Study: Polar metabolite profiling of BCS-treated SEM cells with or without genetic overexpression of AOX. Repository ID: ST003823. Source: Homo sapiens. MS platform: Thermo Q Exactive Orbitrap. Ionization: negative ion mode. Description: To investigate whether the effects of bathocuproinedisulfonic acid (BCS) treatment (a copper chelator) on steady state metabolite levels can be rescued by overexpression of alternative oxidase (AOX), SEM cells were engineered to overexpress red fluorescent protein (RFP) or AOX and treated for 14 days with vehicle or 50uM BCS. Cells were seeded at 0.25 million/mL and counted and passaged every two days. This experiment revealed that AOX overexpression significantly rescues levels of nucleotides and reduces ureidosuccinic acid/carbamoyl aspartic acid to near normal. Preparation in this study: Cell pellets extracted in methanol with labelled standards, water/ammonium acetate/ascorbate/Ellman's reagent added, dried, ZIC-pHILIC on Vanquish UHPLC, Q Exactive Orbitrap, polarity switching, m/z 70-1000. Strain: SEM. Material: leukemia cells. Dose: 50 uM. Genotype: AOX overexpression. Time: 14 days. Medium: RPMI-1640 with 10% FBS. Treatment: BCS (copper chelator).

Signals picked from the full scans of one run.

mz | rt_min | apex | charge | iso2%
236.036 | 9.98 | 8.2e4 | - | -
179.046 | 9.98 | 7.2e4 | - | -
489.074 | 9.98 | 6.8e4 | - | -
286.050 | 9.98 | 6.8e4 | - | -
697.054 | 10.00 | 7.8e4 | - | -
319.040 | 10.00 | 7.3e4 | - | -
675.073 | 10.01 | 3.4e5 | 1 | 13
432.080 | 10.01 | 1.8e5 | 1 | -
172.958 | 10.01 | 9.8e4 | - | -
258.985 | 10.01 | 9.0e4 | - | -
100.987 | 10.01 | 6.6e4 | - | -
678.077 | 10.01 | 6.4e4 | - | -
343.020 | 10.03 | 9.6e4 | - | -
363.033 | 10.03 | 1.6e6 | - | -
91.022 | 10.03 | 1.5e6 | - | -
89.024 | 10.03 | 1.1e6 | - | -
92.022 | 10.03 | 1.1e5 | - | -
717.067 | 10.03 | 9.1e4 | - | -
246.023 | 10.03 | 8.9e4 | - | -
189.052 | 10.03 | 8.7e4 | - | -
135.045 | 10.03 | 8.2e4 | - | -
198.060 | 10.03 | 8.1e4 | - | -
477.068 | 10.03 | 6.9e4 | - | -
546.098 | 10.05 | 7.3e4 | - | -
381.044 | 10.06 | 1.0e6 | 1 | -
475.066 | 10.06 | 7.4e5 | 1 | -
584.124 | 10.06 | 2.1e5 | - | -
364.037 | 10.06 | 1.8e5 | - | -
566.114 | 10.06 | 1.8e5 | - | -
426.041 | 10.06 | 1.2e5 | - | -
116.983 | 10.06 | 8.7e4 | - | -
423.058 | 10.06 | 8.1e4 | - | -
431.076 | 10.07 | 8.5e5 | - | -
392.035 | 10.08 | 6.0e5 | - | -
127.999 | 10.08 | 2.8e5 | - | -
211.034 | 10.08 | 2.2e5 | - | -
339.057 | 10.08 | 2.1e5 | - | -
403.062 | 10.08 | 1.9e5 | - | -
129.024 | 10.08 | 1.3e5 | - | -
146.025 | 10.08 | 1.1e5 | - | -
441.069 | 10.08 | 9.1e4 | - | -
216.020 | 10.08 | 8.3e4 | - | -
323.015 | 10.08 | 7.6e4 | - | -
109.041 | 10.08 | 6.7e4 | - | -
100.987 | 10.08 | 6.6e4 | - | -
413.066 | 10.10 | 1.5e5 | - | -
130.023 | 10.11 | 1.4e6 | - | -
164.056 | 10.11 | 9.5e5 | - | -
402.061 | 10.11 | 8.2e5 | - | -
193.024 | 10.11 | 5.9e5 | - | -
106.996 | 10.11 | 3.4e5 | - | -
147.022 | 10.11 | 2.2e5 | - | -
147.035 | 10.11 | 2.1e5 | - | -
159.066 | 10.11 | 1.3e5 | - | -
147.077 | 10.11 | 1.0e5 | - | -
382.080 | 10.11 | 9.6e4 | - | -
200.020 | 10.11 | 8.2e4 | - | -
142.051 | 10.11 | 7.6e4 | - | -
126.020 | 10.11 | 7.1e4 | - | -
234.158 | 10.11 | 6.6e4 | - | -
136.994 | 10.11 | 6.5e4 | - | -
428.057 | 10.13 | 1.4e6 | - | -
89.024 | 10.13 | 1.2e6 | - | -
425.003 | 10.13 | 5.6e5 | - | -
443.013 | 10.13 | 5.0e5 | 1 | -
130.998 | 10.13 | 3.3e5 | - | -
149.034 | 10.13 | 3.2e5 | - | -
115.040 | 10.13 | 3.2e5 | - | -
502.980 | 10.13 | 2.7e5 | - | -
88.012 | 10.13 | 2.6e5 | - | -
520.990 | 10.13 | 2.4e5 | 1 | 7
131.023 | 10.13 | 2.0e5 | - | -
461.024 | 10.13 | 1.8e5 | 1 | -
208.046 | 10.13 | 1.4e5 | - | -
539.000 | 10.13 | 1.2e5 | - | -
150.002 | 10.13 | 9.8e4 | - | -
599.020 | 10.13 | 9.6e4 | - | -
617.032 | 10.13 | 9.0e4 | - | -
457.055 | 10.13 | 8.7e4 | - | -
426.956 | 10.15 | 8.4e5 | - | -
343.029 | 10.15 | 1.7e5 | - | -
281.028 | 10.15 | 1.4e5 | - | -
487.100 | 10.15 | 1.2e5 | - | -
83.014 | 10.15 | 9.8e5 | - | -
210.033 | 10.15 | 9.1e5 | - | -
112.988 | 10.15 | 5.5e5 | - | -
429.058 | 10.15 | 5.4e5 | 1 | -
423.039 | 10.15 | 3.8e5 | - | -
152.980 | 10.15 | 2.3e5 | - | -
166.044 | 10.15 | 2.2e5 | - | -
133.014 | 10.15 | 1.6e5 | - | -
393.037 | 10.15 | 1.3e5 | - | -
428.951 | 10.15 | 8.6e4 | 1 | -
300.036 | 10.15 | 8.1e4 | - | -
86.033 | 10.15 | 7.4e4 | - | -
426.954 | 10.18 | 1.4e6 | 1 | -
365.053 | 10.18 | 7.7e5 | 1 | -
347.043 | 10.18 | 6.2e5 | 1 | -
441.049 | 10.18 | 3.0e5 | - | -
405.029 | 10.18 | 2.3e5 | - | -
183.971 | 10.18 | 2.0e5 | - | -
428.027 | 10.18 | 1.7e5 | - | -
504.009 | 10.18 | 1.6e5 | - | -
346.047 | 10.18 | 1.5e5 | - | -
361.039 | 10.18 | 1.4e5 | 1 | -
487.021 | 10.18 | 9.0e4 | - | -
346.056 | 10.18 | 8.1e4 | - | -
635.044 | 10.18 | 7.7e4 | - | -
135.945 | 10.18 | 7.5e4 | - | -
640.031 | 10.18 | 7.3e4 | - | -
102.019 | 10.18 | 7.2e4 | - | -
124.040 | 10.18 | 7.1e4 | - | -
412.049 | 10.18 | 6.6e4 | - | -
390.036 | 10.20 | 1.1e6 | - | -
364.057 | 10.20 | 1.7e5 | - | -
586.992 | 10.20 | 8.6e4 | - | -
364.991 | 10.20 | 1.1e6 | 1 | 8
374.041 | 10.20 | 6.5e5 | - | -
392.052 | 10.20 | 4.7e5 | - | -
359.043 | 10.20 | 3.3e5 | - | -
570.998 | 10.20 | 3.0e5 | - | -
112.012 | 10.20 | 2.6e5 | - | -
259.985 | 10.20 | 2.6e5 | - | -
397.963 | 10.20 | 2.6e5 | - | -
332.062 | 10.20 | 2.3e5 | - | -
307.989 | 10.20 | 2.3e5 | - | -
87.006 | 10.20 | 1.6e5 | - | -
275.013 | 10.20 | 1.5e5 | - | -
383.063 | 10.20 | 1.3e5 | - | -
260.992 | 10.20 | 1.2e5 | - | -
308.981 | 10.20 | 1.2e5 | - | -
227.961 | 10.20 | 1.1e5 | - | -
323.062 | 10.20 | 1.1e5 | - | -
177.040 | 10.20 | 9.8e4 | - | -
116.007 | 10.20 | 9.7e4 | - | -
190.950 | 10.20 | 9.3e4 | - | -
276.987 | 10.20 | 8.8e4 | - | -
331.048 | 10.20 | 8.4e4 | - | -
103.040 | 10.20 | 8.2e4 | - | -
471.025 | 10.20 | 7.8e4 | - | -
585.076 | 10.20 | 7.7e4 | - | -
424.054 | 10.20 | 7.3e4 | - | -
128.980 | 10.20 | 7.1e4 | - | -
567.065 | 10.20 | 6.4e4 | - | -
294.049 | 10.22 | 1.9e5 | - | -
251.017 | 10.22 | 7.2e4 | - | -
146.046 | 10.23 | 7.5e5 | - | -
351.057 | 10.23 | 6.9e5 | 1 | -
427.025 | 10.23 | 3.3e5 | - | -
217.016 | 10.23 | 2.9e5 | - | -
369.057 | 10.23 | 2.1e5 | - | -
229.986 | 10.23 | 1.9e5 | - | -
172.958 | 10.23 | 1.5e5 | - | -
362.993 | 10.23 | 1.4e5 | - | -
201.021 | 10.23 | 1.3e5 | - | -
373.039 | 10.23 | 9.8e4 | - | -
185.118 | 10.23 | 9.3e4 | - | -
349.041 | 10.23 | 7.2e4 | - | -
481.039 | 10.25 | 1.9e5 | 2 | -
302.533 | 10.25 | 4.6e5 | - | -
361.018 | 10.25 | 2.2e5 | 1 | -
197.994 | 10.25 | 1.6e5 | - | -
294.993 | 10.25 | 1.3e5 | - | -
313.044 | 10.25 | 1.2e5 | - | -
168.991 | 10.25 | 1.1e5 | - | -
379.029 | 10.25 | 1.1e5 | - | -
628.058 | 10.25 | 9.5e4 | - | -
109.041 | 10.25 | 9.4e4 | - | -
135.971 | 10.25 | 7.7e4 | - | -
134.046 | 10.25 | 7.4e4 | - | -
381.542 | 10.25 | 7.3e4 | - | -
249.170 | 10.25 | 7.1e4 | - | -
406.043 | 10.25 | 6.6e4 | - | -
382.965 | 10.25 | 6.5e4 | - | -
246.975 | 10.27 | 1.5e5 | - | -
364.991 | 10.28 | 1.0e6 | - | -
175.034 | 10.28 | 4.8e5 | - | -
351.057 | 10.28 | 3.1e5 | - | -
570.997 | 10.28 | 3.1e5 | - | -
359.043 | 10.28 | 2.3e5 | - | -
229.986 | 10.28 | 2.2e5 | - | -
95.980 | 10.28 | 1.9e5 | - | -
303.035 | 10.28 | 1.4e5 | - | -
350.975 | 10.28 | 1.3e5 | - | -
320.062 | 10.28 | 1.3e5 | - | -
274.000 | 10.28 | 1.2e5 | - | -
253.050 | 10.28 | 9.5e4 | - | -
154.981 | 10.28 | 9.1e4 | - | -
820.086 | 10.28 | 9.0e4 | - | -
426.938 | 10.28 | 8.6e4 | - | -
253.002 | 10.28 | 8.5e4 | - | -
278.998 | 10.28 | 8.0e4 | - | -
291.083 | 10.28 | 7.7e4 | - | -
302.051 | 10.28 | 7.5e4 | - | -
148.994 | 10.28 | 7.0e4 | - | -
321.985 | 10.28 | 6.5e4 | - | -
406.031 | 10.30 | 3.3e5 | - | -
613.142 | 10.30 | 2.1e5 | 1 | -
368.008 | 10.30 | 1.3e5 | - | -
377.016 | 10.30 | 9.3e4 | - | -
183.102 | 10.30 | 6.7e4 | - | -
129.025 | 10.30 | 6.6e4 | - | -
407.027 | 10.33 | 1.4e6 | 1 | -
424.041 | 10.33 | 4.3e5 | - | -
248.973 | 10.33 | 3.8e5 | - | -
399.042 | 10.33 | 1.2e5 | - | -
247.967 | 10.33 | 1.0e5 | - | -
201.113 | 10.33 | 9.2e4 | - | -
199.097 | 10.33 | 7.8e4 | - | -
313.004 | 10.33 | 7.4e4 | - | -
390.981 | 10.35 | 7.0e4 | - | -
365.009 | 10.35 | 7.4e4 | - | -
112.988 | 10.38 | 4.1e5 | - | -
424.025 | 10.38 | 7.5e4 | - | -
294.179 | 10.38 | 7.5e4 | - | -
417.052 | 10.38 | 6.7e4 | - | -
377.034 | 10.40 | 7.3e4 | - | -
423.022 | 10.41 | 6.8e5 | - | -
755.080 | 10.41 | 2.9e5 | 1 | -
415.036 | 10.41 | 2.5e5 | 1 | -
422.026 | 10.41 | 1.9e5 | - | -
421.024 | 10.41 | 1.3e5 | - | -
102.028 | 10.41 | 8.5e4 | - | -
152.035 | 10.41 | 8.1e4 | - | -
381.005 | 10.41 | 7.3e4 | - | -
341.073 | 10.43 | 4.4e5 | - | -
437.019 | 10.43 | 1.6e5 | 1 | -
105.019 | 10.43 | 1.1e6 | - | -
228.996 | 10.43 | 3.2e5 | - | -
459.000 | 10.43 | 9.3e4 | - | -
76.012 | 10.43 | 6.7e4 | - | -
112.999 | 10.43 | 6.6e4 | - | -
88.040 | 10.43 | 6.4e4 | - | -
342.076 | 10.46 | 7.3e4 | - | -
310.988 | 10.46 | 7.0e4 | - | -
154.003 | 10.46 | 6.9e4 | - | -
174.041 | 10.46 | 6.8e4 | - | -
578.960 | 10.48 | 4.2e5 | 1 | -
227.202 | 10.48 | 2.0e5 | - | -
197.977 | 10.48 | 2.0e5 | - | -
144.111 | 10.48 | 9.5e4 | - | -
183.102 | 10.48 | 7.9e4 | - | -
201.004 | 10.51 | 3.4e5 | - | -
347.040 | 10.53 | 1.9e5 | - | -
231.027 | 10.53 | 7.0e4 | - | -
197.996 | 10.53 | 2.1e5 | - | -
140.012 | 10.53 | 2.1e5 | - | -
197.977 | 10.56 | 2.0e5 | - | -
294.083 | 10.56 | 2.0e5 | - | -
366.068 | 10.56 | 1.8e5 | - | -
381.981 | 10.58 | 6.5e5 | 1 | 8
103.004 | 10.58 | 2.0e5 | - | -
93.001 | 10.58 | 7.5e4 | - | -
78.959 | 10.61 | 8.6e4 | - | -
198.059 | 10.61 | 8.0e4 | - | -
219.968 | 10.61 | 7.8e4 | - | -
337.041 | 10.61 | 7.1e4 | - | -
172.025 | 10.64 | 3.8e5 | - | -
182.009 | 10.64 | 3.0e5 | - | -
71.014 | 10.64 | 2.5e5 | - | -
88.988 | 10.64 | 2.5e5 | - | -
351.057 | 10.64 | 2.4e5 | - | -
113.024 | 10.64 | 2.2e5 | - | -
86.025 | 10.64 | 1.8e5 | - | -
323.062 | 10.64 | 1.5e5 | - | -
229.012 | 10.64 | 9.1e4 | - | -
503.054 | 10.64 | 8.3e4 | - | -
358.047 | 10.64 | 7.4e4 | - | -
265.020 | 10.64 | 7.1e4 | - | -
90.971 | 10.64 | 7.0e4 | - | -
365.036 | 10.66 | 8.2e5 | 1 | -
349.041 | 10.66 | 2.0e5 | - | -
175.017 | 10.66 | 1.5e5 | - | -
284.041 | 10.66 | 8.3e4 | - | -
283.029 | 10.68 | 1.3e5 | - | -
105.019 | 10.69 | 1.2e6 | - | -
127.004 | 10.69 | 7.1e5 | - | -
333.059 | 10.69 | 5.4e5 | - | -
365.053 | 10.69 | 2.2e5 | - | -
177.004 | 10.69 | 1.6e5 | - | -
261.109 | 10.69 | 1.3e5 | - | -
133.008 | 10.69 | 1.3e5 | - | -
141.019 | 10.69 | 1.0e5 | - | -
215.032 | 10.69 | 9.9e4 | - | -
229.035 | 10.69 | 8.9e4 | - | -
193.035 | 10.69 | 8.2e4 | - | -
159.030 | 10.69 | 7.4e4 | - | -
393.012 | 10.69 | 7.3e4 | - | -
427.053 | 10.69 | 6.9e4 | - | -
253.002 | 10.69 | 6.8e4 | - | -
219.036 | 10.69 | 6.6e4 | - | -
206.030 | 10.69 | 6.5e4 | - | -
126.020 | 10.69 | 6.5e4 | - | -
277.033 | 10.71 | 1.8e5 | - | -
161.045 | 10.71 | 9.6e5 | 1 | -
259.022 | 10.71 | 5.3e5 | - | -
361.022 | 10.71 | 3.1e5 | 1 | -
201.038 | 10.71 | 2.7e5 | - | -
359.119 | 10.71 | 2.3e5 | 1 | -
78.959 | 10.71 | 2.3e5 | - | -
236.988 | 10.71 | 1.9e5 | 1 | -
197.997 | 10.71 | 1.7e5 | - | -
367.105 | 10.71 | 1.6e5 | 1 | -
125.024 | 10.71 | 1.5e5 | - | -
170.993 | 10.71 | 1.4e5 | - | -
116.983 | 10.71 | 1.1e5 | - | -
374.041 | 10.71 | 8.9e4 | - | -
314.905 | 10.71 | 8.4e4 | - | -
285.019 | 10.71 | 8.3e4 | - | -
225.061 | 10.71 | 8.1e4 | - | -
360.026 | 10.71 | 7.7e4 | - | -
334.063 | 10.71 | 7.2e4 | - | -
395.064 | 10.73 | 3.0e5 | 1 | -
397.080 | 10.73 | 1.9e5 | - | -
321.063 | 10.74 | 1.2e6 | 1 | -
333.027 | 10.74 | 4.9e5 | 1 | -
275.021 | 10.74 | 4.6e5 | 1 | -
349.022 | 10.74 | 4.2e5 | - | -
351.038 | 10.74 | 3.7e5 | 1 | -
309.046 | 10.74 | 3.2e5 | 1 | -
320.067 | 10.74 | 2.9e5 | - | -
379.068 | 10.74 | 2.4e5 | - | -
299.015 | 10.74 | 2.3e5 | 1 | -
307.030 | 10.74 | 2.2e5 | - | -
315.016 | 10.74 | 2.2e5 | 1 | -
174.012 | 10.74 | 2.1e5 | - | -
239.077 | 10.74 | 1.8e5 | - | -
133.019 | 10.74 | 1.8e5 | - | -
133.009 | 10.74 | 1.6e5 | - | -
133.018 | 10.74 | 1.5e5 | - | -
216.928 | 10.74 | 1.4e5 | - | -
332.030 | 10.74 | 1.3e5 | - | -
221.060 | 10.74 | 1.3e5 | - | -
319.011 | 10.74 | 1.2e5 | - | -
303.035 | 10.74 | 1.2e5 | 1 | 52
116.007 | 10.74 | 1.1e5 | - | -
274.025 | 10.74 | 1.1e5 | - | -
348.025 | 10.74 | 9.8e4 | - | -
314.965 | 10.74 | 9.5e4 | - | -
132.973 | 10.74 | 8.8e4 | - | -
330.047 | 10.74 | 8.7e4 | - | -
350.042 | 10.74 | 8.2e4 | - | -
394.068 | 10.74 | 7.2e4 | - | -
350.054 | 10.74 | 7.1e4 | - | -
316.036 | 10.76 | 4.5e5 | - | -
359.042 | 10.76 | 3.7e5 | - | -
71.014 | 10.76 | 3.4e5 | - | -
273.072 | 10.76 | 1.4e5 | - | -
363.074 | 10.76 | 1.4e5 | - | -
294.983 | 10.76 | 1.2e5 | - | -
345.058 | 10.76 | 1.1e5 | - | -
357.027 | 10.76 | 1.0e5 | - | -
197.913 | 10.76 | 9.9e4 | - | -
174.017 | 10.76 | 9.0e4 | - | -
112.988 | 10.79 | 3.7e5 | - | -
133.009 | 10.79 | 2.0e5 | - | -
194.946 | 10.79 | 1.6e5 | - | -
174.947 | 10.79 | 1.3e5 | - | -
125.002 | 10.79 | 7.7e4 | - | -
275.040 | 10.79 | 7.5e4 | - | -
163.113 | 10.79 | 7.1e4 | - | -
167.005 | 10.79 | 6.9e4 | - | -
91.022 | 10.81 | 1.6e6 | - | -
197.995 | 10.81 | 2.2e5 | - | -
197.977 | 10.81 | 2.1e5 | - | -
176.936 | 10.81 | 1.0e5 | - | -
133.054 | 10.81 | 6.4e4 | - | -
257.981 | 10.84 | 4.6e5 | - | -
163.061 | 10.84 | 9.8e4 | - | -
168.991 | 10.86 | 9.5e5 | - | -
380.064 | 10.86 | 4.5e5 | 1 | -
321.046 | 10.86 | 8.8e4 | - | -
135.971 | 10.86 | 7.8e4 | - | -
389.017 | 10.88 | 1.3e5 | - | -
348.956 | 10.88 | 6.5e4 | - | -
407.027 | 10.89 | 5.1e5 | 1 | -
424.041 | 10.89 | 1.1e5 | - | -
135.945 | 10.89 | 7.8e4 | - | -
100.985 | 10.89 | 6.7e4 | - | -
425.037 | 10.91 | 4.8e5 | 1 | -
445.053 | 10.91 | 4.2e5 | 1 | -
393.012 | 10.91 | 1.8e5 | - | -
357.970 | 10.91 | 9.8e4 | - | -
564.963 | 10.91 | 9.4e4 | 1 | -
391.032 | 10.92 | 1.5e6 | 1 | 3
306.985 | 10.92 | 6.5e5 | 1 | 11
364.991 | 10.92 | 5.3e5 | 1 | 10
257.981 | 10.92 | 5.2e5 | 1 | 18
390.036 | 10.92 | 3.9e5 | - | -
377.013 | 10.92 | 3.4e5 | 1 | -
197.996 | 10.92 | 2.3e5 | - | -
480.982 | 10.92 | 1.3e5 | - | -
602.987 | 10.92 | 1.1e5 | - | -
241.217 | 10.92 | 9.7e4 | - | -
249.061 | 10.92 | 8.4e4 | - | -
136.994 | 10.92 | 7.6e4 | - | -
141.092 | 10.92 | 7.6e4 | - | -
183.103 | 10.92 | 6.8e4 | - | -
260.992 | 10.92 | 6.4e4 | - | -
157.011 | 10.94 | 2.5e5 | - | -
